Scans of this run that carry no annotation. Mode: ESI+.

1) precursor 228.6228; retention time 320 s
128.050   3.53, 129.033   4.33, 146.060   3.75, 147.044   4.07, 156.045   3.25,
165.068   6.59, 166.076   30.49, 167.081   8.45, 168.082   3.71, 174.055   6.82,
180.079   4.53, 181.087   9.98, 182.096   16.25, 183.102   100.00, 184.107   19.38,
199.073   18.59

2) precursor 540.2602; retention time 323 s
220.110   17.37, 221.114   3.20, 234.127   9.88, 235.134   100.00, 236.140   38.33,
237.143   5.56, 253.142   7.68, 398.196   23.05, 399.200   7.92, 426.194   6.48,
540.259   22.51

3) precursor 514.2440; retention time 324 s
182.096   3.35, 183.102   30.35, 184.087   7.68, 224.106   8.76, 225.113   100.00,
226.116   13.83, 257.138   3.32

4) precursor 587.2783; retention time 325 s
183.102   10.69, 197.119   3.52, 207.102   5.31, 210.127   15.77, 211.133   100.00,
212.137   17.19, 243.105   7.57, 249.148   5.06, 274.149   3.63, 279.123   4.77,
297.136   3.07, 471.274   6.24, 554.277   9.89, 555.278   5.38

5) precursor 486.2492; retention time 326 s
146.060   8.24, 198.089   9.86, 212.106   7.76, 213.113   100.00, 214.116   13.49,
274.143   10.22

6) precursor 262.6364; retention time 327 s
98.057   6.05, 118.069   26.76, 144.043   3.65, 163.064   4.07, 178.079   6.43,
179.084   8.64, 180.087   4.75, 181.085   3.92, 194.106   3.76, 200.068   3.31,
204.079   4.41, 205.088   9.92, 206.094   21.30, 207.103   100.00, 208.106   15.59,
220.110   16.36, 221.120   21.80, 222.124   8.21, 234.128   10.29, 235.133   35.64,
236.142   43.24, 237.142   8.14

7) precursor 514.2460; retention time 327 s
196.110   4.97, 197.119   15.23, 210.127   7.92, 211.134   100.00, 212.137   13.42,
225.113   6.78

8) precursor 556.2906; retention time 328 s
183.101   9.25, 209.079   6.26, 211.134   3.20, 225.115   5.08, 234.126   3.08,
235.132   5.97, 249.149   3.77, 266.154   7.53, 267.159   100.00, 268.164   15.30,
281.138   6.63, 284.114   6.34, 335.220   6.99, 524.263   3.37, 526.287   3.81,
538.285   6.76, 539.279   3.86

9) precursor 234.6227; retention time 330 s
79.048   6.07, 91.050   4.79, 92.095   5.80, 109.063   5.75, 116.039   6.21,
117.068   4.55, 155.087   6.49, 163.057   5.24, 166.075   16.15, 168.080   5.89,
169.092   5.89, 182.097   13.99, 183.102   100.00, 184.103   10.67, 196.117   4.79,
197.078   7.36, 197.119   32.79, 198.123   9.20, 199.050   4.92, 208.087   4.92,
215.176   4.79, 233.021   4.97

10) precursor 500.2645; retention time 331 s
128.071   5.70, 177.076   3.50, 183.103   8.44, 196.111   8.09, 197.118   90.09,
198.123   17.41, 209.120   3.84, 210.127   7.68, 211.134   100.00, 212.139   27.32,
213.144   3.58, 226.114   4.41, 227.129   12.13, 244.131   3.40, 374.197   21.02,
375.201   4.62, 387.169   6.95, 402.187   4.65, 500.265   57.18

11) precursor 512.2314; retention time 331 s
109.064   33.59, 183.100   25.05, 196.111   14.42, 197.119   82.13, 198.122   12.27,
199.098   24.55, 210.127   5.30, 211.133   24.35, 212.134   4.55, 215.113   6.80,
221.118   5.33, 224.095   5.63, 225.113   29.83, 229.090   13.13, 235.095   4.11,
240.102   4.91, 241.106   56.20, 254.118   4.70, 272.127   100.00, 273.132   10.60,
274.145   4.03, 449.259   6.28

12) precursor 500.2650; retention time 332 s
177.075   4.02, 183.103   7.09, 196.113   5.65, 197.118   67.43, 198.123   15.98,
199.097   10.30, 210.127   6.92, 211.134   100.00, 212.140   21.39, 213.077   21.31,
213.144   4.50, 214.080   3.83, 227.092   28.49, 228.098   3.70, 374.197   19.26,
375.201   6.06, 387.168   6.60, 402.191   5.16, 500.263   37.94

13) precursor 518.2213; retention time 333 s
183.105   5.54, 197.117   4.33, 211.131   4.94, 214.067   7.69, 227.074   19.51,
228.081   14.17, 229.091   100.00, 230.063   15.41, 230.091   14.62, 231.064   3.68,
231.085   5.16, 235.134   6.81, 244.078   3.21, 245.084   30.93, 246.087   3.18,
498.323   3.39, 516.331   5.45

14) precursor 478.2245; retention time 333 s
183.102   3.91, 196.111   11.68, 197.118   100.00, 198.122   15.99, 210.127   6.72,
211.097   6.57, 211.133   75.39, 212.139   9.93, 478.223   30.86

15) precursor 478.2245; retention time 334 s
183.103   8.70, 196.113   15.82, 197.118   100.00, 198.120   10.88, 210.091   4.89,
210.126   9.41, 211.099   8.63, 211.133   61.52, 212.139   13.78, 463.206   3.14,
478.222   27.37

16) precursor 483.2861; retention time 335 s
183.102   11.25, 184.086   5.46, 184.105   3.73, 196.109   3.77, 197.118   12.71,
210.091   3.59, 210.128   8.47, 211.097   52.78, 211.134   100.00, 212.100   9.92,
212.136   13.67

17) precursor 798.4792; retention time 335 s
169.019   8.87, 171.111   8.78, 182.096   12.01, 183.101   94.38, 184.107   10.53,
196.113   12.76, 197.119   100.00, 198.122   10.71, 210.098   6.29, 211.135   13.20,
212.138   11.36, 235.128   8.91, 341.184   6.46, 349.198   7.95, 357.285   7.34,
409.164   74.85, 409.257   8.26, 410.164   9.05, 486.243   14.55, 507.248   7.65,
523.261   6.64, 545.081   6.46

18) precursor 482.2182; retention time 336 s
183.102   21.67, 184.086   7.10, 197.119   8.21, 210.092   6.93, 210.126   4.23,
211.097   100.00, 211.134   20.10, 212.101   17.37, 212.136   3.54

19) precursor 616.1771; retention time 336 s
125.064   4.00, 129.070   3.82, 156.154   3.63, 182.093   3.88, 183.101   9.23,
189.153   3.85, 196.109   4.57, 197.118   15.55, 209.081   6.01, 211.133   16.30,
212.137   5.29, 225.117   5.66, 234.132   3.66, 393.239   3.72, 427.140   4.22,
486.223   3.82, 557.164   50.88, 558.176   17.30, 559.177   5.29, 578.334   4.88,
614.180   9.45, 616.173   100.00

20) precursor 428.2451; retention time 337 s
91.058   3.52, 131.087   5.29, 133.102   4.37, 134.107   3.97, 135.116   3.81,
145.100   3.95, 147.118   5.83, 159.120   4.53, 162.145   3.52, 175.112   3.73,
175.146   4.29, 182.098   12.26, 183.101   100.00, 184.108   20.39, 188.121   4.58,
197.120   5.24, 211.135   3.73, 223.147   4.32, 239.172   4.13, 255.204   4.98,
395.295   3.76, 413.302   5.22

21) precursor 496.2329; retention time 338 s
183.103   39.89, 184.086   12.73, 197.118   24.66, 211.135   13.20, 221.119   7.93,
222.122   4.65, 224.105   9.94, 225.114   100.00, 226.117   16.86, 227.129   4.28,
241.107   4.83, 298.140   3.29, 494.252   14.62

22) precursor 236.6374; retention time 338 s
166.077   4.37, 182.095   33.94, 183.103   100.00, 184.105   14.81, 197.117   10.44,
198.117   3.42

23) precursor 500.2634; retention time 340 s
211.098   3.10, 212.105   30.79, 213.108   3.61, 226.122   8.00, 227.128   100.00,
228.132   14.04, 274.143   6.81, 500.264   18.09

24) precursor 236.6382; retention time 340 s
120.080   3.05, 166.073   6.33, 180.078   5.06, 182.094   27.69, 183.103   100.00,
184.105   9.86, 196.113   3.09, 197.117   13.31, 199.070   3.05

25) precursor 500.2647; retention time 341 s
212.105   34.89, 213.109   5.18, 226.122   7.73, 227.128   100.00, 228.132   14.62,
274.143   4.90, 500.266   16.30

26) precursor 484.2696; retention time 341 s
179.092   3.41, 182.097   7.53, 183.102   55.66, 184.104   6.77, 196.113   3.27,
197.118   25.46, 210.092   7.53, 210.127   9.09, 211.097   100.00, 211.133   47.02,
212.101   15.45, 212.136   8.23, 484.268   5.28

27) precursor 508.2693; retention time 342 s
120.082   3.68, 182.094   4.00, 183.103   12.62, 196.114   3.80, 197.117   41.60,
198.118   4.84, 211.131   6.48, 220.106   7.25, 221.116   6.27, 234.127   13.66,
235.134   100.00, 236.139   53.08, 237.113   4.89, 267.121   4.43, 268.129   7.46,
275.061   4.82, 431.213   3.64, 431.238   4.66, 449.260   7.82, 506.251   17.09,
506.304   3.80, 508.266   62.89

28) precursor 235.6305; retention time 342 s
163.063   4.57, 166.076   4.85, 169.087   3.61, 181.086   5.97, 182.095   14.67,
183.102   100.00, 184.106   15.21, 196.111   3.77, 197.118   37.92, 198.122   10.31

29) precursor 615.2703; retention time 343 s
168.091   21.40, 183.103   4.16, 197.117   16.37, 209.117   12.24, 211.132   3.42,
299.137   3.27, 325.133   8.69, 326.138   100.00, 327.144   16.43, 498.251   3.12,
615.275   4.65

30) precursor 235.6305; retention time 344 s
146.060   4.11, 147.045   3.25, 162.056   3.52, 163.062   5.04, 166.075   6.02,
169.089   3.10, 181.087   4.33, 182.095   17.91, 183.102   100.00, 184.106   15.05,
196.111   4.73, 197.118   34.03, 198.121   9.20

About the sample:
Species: Mus musculus
Instrument: impact
Study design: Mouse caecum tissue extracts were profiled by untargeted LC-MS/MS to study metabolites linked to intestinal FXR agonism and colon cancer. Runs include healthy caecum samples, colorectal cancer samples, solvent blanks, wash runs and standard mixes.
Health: healthy
Method: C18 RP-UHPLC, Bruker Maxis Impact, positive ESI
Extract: methanol-water (1:1)
Material: caecum tissue
Project: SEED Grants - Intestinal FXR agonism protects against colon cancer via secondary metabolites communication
